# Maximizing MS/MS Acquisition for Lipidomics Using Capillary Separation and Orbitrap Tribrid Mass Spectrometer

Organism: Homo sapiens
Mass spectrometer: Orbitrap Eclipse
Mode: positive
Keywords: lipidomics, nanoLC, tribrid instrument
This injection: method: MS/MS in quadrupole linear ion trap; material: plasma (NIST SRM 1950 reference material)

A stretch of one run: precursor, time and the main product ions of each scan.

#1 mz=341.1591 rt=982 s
54.9870[31];56.9341[40];58.0141[15];66.9850[16];69.0561[43];70.0660[20];71.0611[23];72.9441[87];81.0820[27];82.0800[11];83.0701[36];84.0581[23];85.0971[15];91.0971[98];95.1090[39];96.1210[18];97.0831[33];99.0610[54];102.1040[52];121.0400[14];122.1400[10];123.0380[11];135.0500[18];283.2610[34];284.3120[100];285.1400[19];323.2400[25];324.9500[42]

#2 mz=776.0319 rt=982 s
184.1731[24];237.1131[18];238.2340[31];252.1480[87];253.0480[71];254.2751[40];255.2310[100];262.1140[25];263.2031[21];280.1750[58];281.1530[97];384.8570[24];385.8900[48];426.8101[22];457.5300[21];468.9430[19];483.0601[20];485.0500[22];511.9420[39];512.2831[27];515.9210[49];543.7720[46];553.9091[26];592.9741[36];716.7241[23];717.0891[39];731.2190[19];759.0780[22]

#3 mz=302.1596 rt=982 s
54.9020[10];57.0550[14];61.9640[5];66.9481[7];70.9761[11];85.0571[8];95.0970[8];97.0260[6];99.0291[100];102.0591[47];105.1091[9];109.0741[9];116.9220[7];123.0461[28];133.0720[9];134.0360[5];137.1471[5];159.9521[5];162.0011[7];163.1380[14];174.0571[7];189.0460[5];202.1021[21];212.9640[9];267.2740[7];284.0180[9];285.2750[6];285.7991[6]

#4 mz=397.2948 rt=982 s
57.0520[39];58.0071[91];58.9931[10];66.9980[88];68.9940[33];71.0450[31];81.0910[52];82.9360[17];95.0431[68];97.0670[33];109.0421[29];111.0330[14];113.1420[33];119.0591[100];121.0410[31];123.1411[44];133.0480[53];135.0570[25];141.1040[10];148.9970[15];151.0120[17];165.1130[10];175.0571[20];285.1820[16];341.2540[17];343.2801[9];361.3110[27];379.1430[27]

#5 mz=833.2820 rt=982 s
80.9830[23];95.0280[26];109.0880[54];111.0980[27];123.1470[57];135.0990[24];149.0760[25];166.9240[53];201.1091[100];222.1711[23];224.8930[21];228.0570[22];234.0161[92];239.1191[74];277.2401[75];294.1161[45];299.0460[69];302.0760[36];320.0390[100];328.1070[39];338.1411[55];355.0140[56];356.1360[57];401.2401[51];414.7031[22];428.4480[19];428.8020[23];815.4720[28]

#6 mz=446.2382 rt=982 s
56.9480[19];72.9611[23];81.0751[20];91.0001[24];99.0270[100];102.0750[34];119.0710[16];123.0820[33];149.0070[20];165.0810[25];166.1620[18];167.0610[20];184.1321[26];185.0870[13];202.0910[32];203.1100[49];204.0810[31];205.0750[31];234.0851[15];284.1700[13];285.1381[35];297.3630[16];334.7680[34];335.2790[33];337.3051[42];359.0351[35];360.0591[84];411.2740[23]

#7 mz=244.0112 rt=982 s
54.9590[72];57.0201[3];73.0501[21];83.0461[100];85.0300[6];102.0790[2];103.0371[4];106.9390[3];111.0241[3];112.0070[5];114.0310[3];116.9351[3];121.0650[3];123.0611[5];130.0391[2];134.0451[2];141.0611[3];157.9920[3];159.9600[17];163.2110[3];170.0110[2];180.0881[4];183.9850[2];188.1090[5];202.1221[3];214.0461[3];216.0051[9];226.1041[5]

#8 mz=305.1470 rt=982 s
57.0021[60];69.0450[49];80.9601[52];83.0050[19];85.0570[19];93.0610[23];119.0120[22];121.0601[39];123.1470[44];133.0650[46];137.1520[41];147.1700[23];149.0870[42];151.0950[22];161.1100[30];162.9600[30];164.0410[100];165.0950[26];175.2140[23];177.0480[21];189.0650[21];193.2210[23];203.1431[36];245.2320[23];259.0020[40];263.2211[19];269.2610[24];287.1950[87]

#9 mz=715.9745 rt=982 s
89.0721[22];132.9790[10];184.0100[15];356.7411[36];384.7020[100];397.6501[8];399.8810[37];400.8650[13];426.0030[15];426.7850[84];441.7640[60];442.8571[11];468.8560[65];483.9150[32];495.7530[14];510.9420[95];514.8940[40];515.7310[8];522.0610[14];536.9450[11];542.8491[36];547.9490[8];563.9720[20];564.7610[25];565.3100[8];578.9460[66];591.8190[23];605.9910[40]

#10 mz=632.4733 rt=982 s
70.9600[23];85.0010[22];87.1060[10];89.0130[70];104.1040[16];119.0610[11];121.1050[17];131.0770[9];133.1190[100];146.9751[19];149.1030[9];165.0470[36];172.0420[10];177.0431[38];184.0930[41];209.1421[13];255.2250[8];289.2700[37];333.2850[78];355.1261[9];357.0861[9];447.2670[16];468.0861[8];530.1121[8];586.2550[9];614.4230[8];615.5801[9];632.4750[99]

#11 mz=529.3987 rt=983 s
105.0981[21];184.1120[100];185.0060[28];258.1290[2];347.3911[3];512.4720[24]

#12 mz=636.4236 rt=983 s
184.1151[15];185.1100[3];337.0440[8];393.1511[10];469.2190[6];525.2910[40];581.2380[100]

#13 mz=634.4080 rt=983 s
86.0840[3];184.0231[100];185.0930[20];617.3600[3]

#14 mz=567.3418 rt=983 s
375.3560[19];399.2851[2];437.2160[2];455.2720[100];508.2740[5]

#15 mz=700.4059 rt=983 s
73.0451[4];104.0410[4];119.1171[100];133.0520[7];138.9730[4];148.9530[11];167.0511[6];184.0570[31];221.1261[15];222.0991[6];223.1671[8];225.0030[20];227.0490[8];239.0420[27];240.1040[9];241.1700[7];242.2050[10];285.2740[7];294.9670[8];295.2940[5];296.0021[5];297.1660[7];299.0081[10];299.8741[5];300.9871[7];371.2470[9];517.4041[4];641.3190[4]

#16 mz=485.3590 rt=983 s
62.0830[3];72.9601[10];89.1050[2];102.1100[4];103.1120[2];123.1460[5];129.0600[4];146.9001[11];184.0760[3];202.0490[2];283.2751[6];284.3311[13];300.3110[6];339.3130[9];340.3740[38];341.3980[100];344.3490[2];367.3221[3]

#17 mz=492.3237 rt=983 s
86.1060[3];123.0700[1];146.9660[12];148.9751[1];167.0641[1];184.1040[1];195.1490[3];202.0340[2];216.1470[1];250.9691[1];263.1100[2];307.1100[4];323.2730[1];346.3510[11];363.1510[29];380.1400[3];385.3040[1];401.0730[1];418.4980[1];419.3060[18];433.2350[3];436.0741[2];439.2850[1];448.3181[3];457.2860[3];474.4410[2];475.3020[6];492.3311[100]

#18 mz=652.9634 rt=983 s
102.0830[5];216.9461[5];340.2500[4];356.7681[10];384.7041[29];399.1530[6];399.8300[7];401.1211[8];426.9361[13];441.9260[12];467.5340[6];468.7001[21];469.0210[15];483.6760[18];484.1770[5];485.2900[4];510.8760[67];511.4060[8];525.8550[38];540.0590[5];552.9310[100];572.9620[6];579.1900[6];584.9641[22];585.5020[5];592.9590[6];597.2690[7];635.3050[6]

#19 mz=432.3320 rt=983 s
68.9980[5];107.1131[3];111.1200[2];119.1031[100];129.0620[5];133.0520[3];135.0591[35];147.1040[3];187.0190[4];281.1190[3];282.2721[12];285.2321[14];313.2700[2];397.3181[6];414.3290[3]

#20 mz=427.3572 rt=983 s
60.0531[12];69.0170[5];71.0181[12];81.0790[4];83.0650[3];85.0331[100];95.0730[4];97.1070[5];109.1310[2];111.1121[2];121.1060[7];122.0981[4];139.1480[19];140.1420[11];144.0941[4];149.0540[3];165.0341[16];166.1021[10];185.1080[13];186.0161[9];203.1720[63];204.1250[39];205.1900[3];267.2890[5];311.3810[5];369.3600[21]

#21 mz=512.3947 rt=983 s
81.0520[6];85.9611[3];89.1021[5];95.0511[3];102.0740[6];104.0591[18];106.0901[3];123.1370[29];124.0701[8];133.1231[5];146.8810[3];183.9680[42];185.0540[15];185.9901[16];197.0660[5];255.3070[10];256.1720[10];272.1980[4];285.1380[3];312.3091[63];312.8730[4];313.3470[100];339.3081[3];341.2280[3];450.2511[2];460.3460[5];495.3310[8];495.7740[2]

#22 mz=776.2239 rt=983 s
252.0831[14];254.2310[11];262.1900[15];280.1450[39];356.7050[25];384.8600[47];398.7120[12];399.8931[13];426.8730[58];441.8480[36];442.8530[10];468.9311[85];472.7960[10];483.6810[9];484.0291[24];484.7231[9];510.9140[100];514.8080[52];515.7810[14];526.8340[19];537.8791[15];542.8940[49];552.8560[14];564.7890[11];578.9221[54];591.9520[34];605.9910[42];715.9540[65]

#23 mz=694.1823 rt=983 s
68.9350[22];82.8660[19];86.0680[19];94.9131[17];159.1100[19];168.0290[22];184.0341[100];337.2771[37];355.7151[21];384.8170[37];426.0800[30];426.6611[33];442.4111[19];463.2531[17];467.8210[30];468.9881[47];489.9081[23];509.9571[22];511.0011[17];524.7651[37];551.3881[30];551.9600[78];552.2960[15];566.3640[17];600.2621[24];633.8270[84];634.6530[14];635.0931[16]

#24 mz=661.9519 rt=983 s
184.0411[20];383.9680[13];399.0370[11];399.6530[11];411.2490[8];411.7250[62];421.1161[8];426.2090[19];427.0120[19];427.4890[9];441.0360[8];453.7640[33];454.1060[28];468.7420[26];469.1050[17];471.9810[9];482.9521[10];495.9521[25];510.8950[100];513.7000[8];524.7230[12];525.1000[14];537.8740[80];538.3190[14];560.4191[9];577.8351[24];619.8610[75];620.3310[15]

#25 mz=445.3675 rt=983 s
56.9561[11];72.9901[28];81.0500[7];91.0210[24];102.0881[12];121.0581[9];123.1440[14];139.1230[14];140.0741[8];149.0500[29];165.0450[37];166.9520[16];184.1530[11];185.0840[24];186.1320[14];202.0810[11];203.1440[86];204.1600[55];205.0580[7];225.0630[8];284.6890[17];285.1450[7];324.9360[10];334.6891[16];341.0100[23];342.9720[7];359.0050[100];427.3300[12]

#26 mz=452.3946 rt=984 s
56.9691[63];58.9970[12];69.0050[27];71.0700[100];83.0810[20];85.0281[90];86.9761[11];89.0981[56];113.0740[10];123.0920[29];124.0870[10];125.0860[18];133.0320[51];141.1440[15];142.0470[25];148.9901[78];150.0520[12];151.1950[14];162.9760[18];175.1321[14];177.0200[11];183.9001[12];239.2130[50];286.1440[14];352.2851[12];416.2950[10];434.3140[20];435.3631[36]

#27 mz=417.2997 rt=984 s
54.9791[4];56.9310[24];68.9841[49];71.0041[31];80.9821[3];83.0670[20];85.0250[17];91.0380[3];94.9840[5];97.1200[4];109.1290[3];119.1510[39];120.0760[25];121.1280[10];123.0910[3];125.0210[6];135.1081[3];149.0621[100];151.1360[3];163.1450[4];166.9460[5];247.2500[5];265.2910[6];339.3000[6];347.0430[3];361.1580[9];381.3450[8];399.3150[6]

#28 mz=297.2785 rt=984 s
54.9301[73];56.9371[82];67.0340[29];68.9930[95];71.0660[38];73.0321[28];81.0261[74];83.0621[68];85.0711[35];91.0720[29];93.0540[40];95.0320[85];97.0090[72];107.0960[25];109.0601[51];111.0450[37];121.1200[39];123.0940[34];132.9850[49];135.1360[43];137.0330[19];149.0930[36];225.0170[38];227.1091[100];247.2360[27];279.1540[20];280.9890[28];283.0360[23]

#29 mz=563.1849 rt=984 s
95.0761[2];105.0390[20];184.0880[3];196.9960[74];393.1520[100];393.7271[5];485.0251[7];485.3451[3];503.3430[3];504.3370[3];545.4380[4]

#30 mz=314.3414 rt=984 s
54.8911[83];56.9421[12];58.0060[2];61.9991[2];69.0701[3];71.0000[4];72.0850[2];78.9961[5];81.0510[45];85.0841[5];91.0201[100];92.1021[64];95.0741[3];97.0330[4];99.0991[10];109.0800[3];111.1060[3];123.1620[2];149.0000[39];149.9960[35];152.9131[3];225.1080[93]

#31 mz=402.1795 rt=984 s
56.9761[13];72.9130[13];90.9740[8];99.0421[74];100.0601[27];123.0000[9];129.0561[12];149.0400[14];150.0150[9];166.9420[9];169.0210[32];171.1221[100];185.0310[8];221.1171[15];222.1000[30];225.0540[59];226.0640[42];227.1281[8];228.1401[6];239.0491[24];240.0110[32];295.1141[10];296.1140[36];299.7510[7];300.0951[15];314.1880[11];343.1230[8];346.9320[7]

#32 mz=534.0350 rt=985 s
91.0560[5];104.0460[62];105.1110[7];114.9021[5];119.1471[9];120.1220[5];149.0120[15];166.9901[8];184.0910[7];221.1530[12];222.0540[13];224.9801[15];225.9270[15];226.9870[7];228.0801[4];238.0601[4];239.0540[25];240.0060[20];285.1110[10];299.0930[13];300.0031[8];312.6951[4];327.2770[11];334.7820[4];474.1971[9];475.3170[65];490.0780[100];516.2661[9]

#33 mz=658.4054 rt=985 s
86.0871[10];89.0510[15];118.9300[5];133.0340[14];146.8930[8];177.2090[4];184.2361[16];453.2500[2];459.2950[4];475.3830[100];599.3790[73]

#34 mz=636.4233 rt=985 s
184.0990[23];185.0560[8];185.9700[4];337.0340[6];338.0551[3];393.0771[6];394.1411[6];470.1210[5];525.2570[11];526.2260[33];581.3540[13];582.3110[100]

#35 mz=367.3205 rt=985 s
56.9730[5];58.9090[4];66.9760[2];69.0980[6];70.9471[3];81.0461[5];83.0900[6];84.0230[3];85.0650[6];95.1150[7];97.0680[4];102.0490[15];103.0370[6];109.0660[5];111.0670[3];121.1020[5];123.1590[4];124.9851[2];164.9951[4];197.0570[100];243.9980[3];255.1490[3];307.2950[2];309.2331[5];310.2591[25];311.1790[13];331.3560[3];349.2690[12]

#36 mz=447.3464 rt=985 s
56.9410[13];69.0090[14];71.0650[19];73.0170[28];91.0431[34];95.1290[12];99.0640[88];102.1200[25];119.0320[25];123.0471[28];149.0390[24];150.0861[12];165.0210[36];165.9790[16];166.9550[20];185.1801[25];186.0681[14];202.1260[25];203.1150[95];204.1540[64];205.1071[28];285.1470[14];297.2800[30];335.1590[29];358.7950[17];359.1840[22];360.0490[100];411.1941[18]

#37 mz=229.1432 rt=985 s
54.9120[17];57.0080[11];67.0761[6];69.0060[23];81.0580[5];87.9871[7];95.0551[10];96.9941[4];100.0680[65];101.0120[6];105.1300[6];108.0551[17];109.1031[10];113.9911[11];115.0870[8];123.0590[6];129.0390[5];131.1150[5];145.1340[7];147.1070[7];151.0800[12];155.0220[9];159.0580[12];169.0810[5];173.1040[6];183.1380[5];211.0711[5];229.1470[100]

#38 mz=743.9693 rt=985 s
80.9811[20];94.9650[18];184.0850[35];266.1290[52];354.9000[15];355.2870[18];399.6521[13];412.6820[26];427.9380[49];429.7771[14];454.7250[39];469.7990[20];470.1520[23];484.7590[15];496.5080[12];496.9290[39];511.1680[15];511.6880[34];512.0560[45];513.0650[12];538.9250[95];550.4321[13];561.9070[12];568.5970[13];579.2120[21];580.8930[15];620.9750[100];659.3051[21]

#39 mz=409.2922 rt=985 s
56.9370[38];69.0380[14];70.9860[36];81.0610[35];83.1190[28];85.0881[30];95.0360[32];96.9810[17];109.1440[46];121.0510[33];123.0880[23];125.0170[18];133.1451[18];135.1201[27];149.0090[22];155.1411[22];156.0161[41];191.0460[13];195.0971[14];228.7930[52];229.1570[65];270.9540[63];284.8760[18];297.1380[24];335.3750[16];349.2820[100];353.2580[40];391.2620[78]

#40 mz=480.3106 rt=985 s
104.8630[4];125.0510[29];181.1060[69];184.1470[100];240.1640[94];339.3531[20];462.4870[3]

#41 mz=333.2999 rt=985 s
56.9540[83];59.0310[7];69.0170[9];71.0061[64];81.0920[14];83.0351[7];85.0360[44];89.0500[100];95.0810[10];97.0550[14];98.9431[7];107.0730[8];109.1280[14];119.1120[9];121.0610[10];123.1280[11];133.0760[22];135.0810[10];149.0220[12];150.9861[37];161.0530[8];163.0641[7];165.0540[10];197.0180[9];216.9870[6];277.0250[7];291.1150[8];315.2630[21]

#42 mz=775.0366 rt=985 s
123.0931[17];202.1290[25];227.0240[24];239.1051[15];253.2431[21];383.8181[66];398.8840[16];400.0351[20];425.8140[59];440.7000[30];467.0310[23];467.9150[100];482.9630[22];509.6100[43];509.9970[91];510.5321[21];513.7891[88];525.7850[33];541.9490[75];551.8751[25];563.8630[18];564.6810[15];577.0701[16];577.8850[83];590.7980[29];605.1010[61];692.8290[16];714.9771[67]

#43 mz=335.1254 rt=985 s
57.0021[20];68.9810[7];71.0650[10];84.1090[8];85.0360[49];93.0021[5];95.0610[21];97.1260[8];102.1000[10];111.0480[8];115.0060[4];121.1170[12];123.1130[19];134.9720[4];145.1131[8];148.9700[100];151.1320[5];163.1490[11];165.1340[6];184.1230[9];193.1670[8];202.1300[16];203.0890[7];278.9620[10];285.2180[8];289.2101[6];299.0610[5];317.1801[16]

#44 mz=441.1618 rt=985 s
56.9831[12];67.0351[8];69.0360[15];71.0391[7];83.0820[18];85.1050[7];97.1040[20];98.9970[20];109.1060[16];111.1350[11];117.0751[8];121.1370[15];123.1411[10];135.0901[15];149.1281[9];159.0491[77];163.2060[5];165.1570[5];247.2360[15];265.3250[43];283.2101[9];284.2701[14];300.3160[5];301.2491[8];340.3800[17];341.3730[56];352.1610[5];381.3630[100]

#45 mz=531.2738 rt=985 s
74.0210[9];104.0930[65];105.1010[3];119.0591[12];120.1340[6];146.9500[5];184.0800[5];185.0650[4];186.0531[4];327.3230[5];381.3540[3];471.2570[2];473.3300[100];514.4740[2]

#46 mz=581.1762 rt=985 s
122.9790[13];123.9520[3];184.1190[5];197.0520[62];198.0871[30];295.0660[2];336.8990[4];337.2490[3];338.1150[8];339.8890[2];340.2050[3];381.6660[3];393.1100[6];394.1431[7];411.1380[47];412.1170[100];413.1160[3];468.9951[2];470.0740[9];525.1221[7];526.2130[45];529.2930[3]

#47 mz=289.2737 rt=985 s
44.9191[21];56.9730[100];71.0301[50];81.0740[20];85.0090[37];89.0870[12];95.1151[22];99.0130[20];107.0530[20];109.0460[18];111.1060[30];119.0971[14];121.1490[27];135.1220[14];138.9970[23];145.0390[12];147.0080[13];149.0480[26];159.0830[14];163.2010[12];173.0320[12];187.1080[56];191.2090[44];215.1700[26];233.1290[15];243.1471[29];247.2180[12];271.2210[34]

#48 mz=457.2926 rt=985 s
71.0470[19];81.0490[11];85.0940[8];89.0690[24];102.1210[8];109.1370[16];119.1390[11];121.0460[19];123.1150[8];127.1490[37];153.0700[7];165.0721[17];177.0761[6];181.1130[16];185.1030[8];194.1070[10];199.1150[10];203.1240[32];247.1570[8];308.3000[100];315.1770[39];316.2400[10];352.2130[11];396.4840[18];402.0320[8];423.3890[9];440.3330[9];441.4751[7]

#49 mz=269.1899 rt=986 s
54.9090[40];56.9781[19];67.0900[6];70.9610[11];81.0891[17];83.0831[15];85.0270[6];93.0591[4];95.0790[11];97.1070[10];99.0260[100];107.1070[6];109.1400[14];111.1040[6];121.0770[7];123.0910[8];134.9890[5];149.1151[5];159.0621[5];171.0920[5];173.0840[6];183.2001[4];187.1270[4];195.0650[6];209.0571[7];213.1010[10];227.2041[5];251.1480[17]

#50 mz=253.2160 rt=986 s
54.9380[32];56.9741[67];66.9421[21];68.9650[49];81.0550[62];83.0350[42];85.0861[33];95.1311[73];97.0521[39];99.0360[60];109.1100[38];111.0831[20];121.0530[15];123.0521[32];137.0551[16];140.9991[47];151.0590[18];155.1001[20];159.0550[14];169.1300[18];179.0390[21];183.1160[15];193.0231[15];197.0370[100];211.0710[30];225.0150[26];228.8560[15];235.1930[18]

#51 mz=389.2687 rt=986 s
57.0021[8];68.9091[10];71.0480[12];80.9910[3];95.0910[3];102.0470[5];109.1320[3];111.0620[8];123.0460[8];129.0840[4];143.0341[4];144.9780[3];147.0940[3];148.9960[100];150.9711[2];165.0250[3];167.0681[12];193.0410[4];202.0840[7];216.0610[6];222.9360[3];283.2841[8];284.6900[5];299.1080[3];329.2860[3];333.0740[4];356.0291[2];371.3401[6]
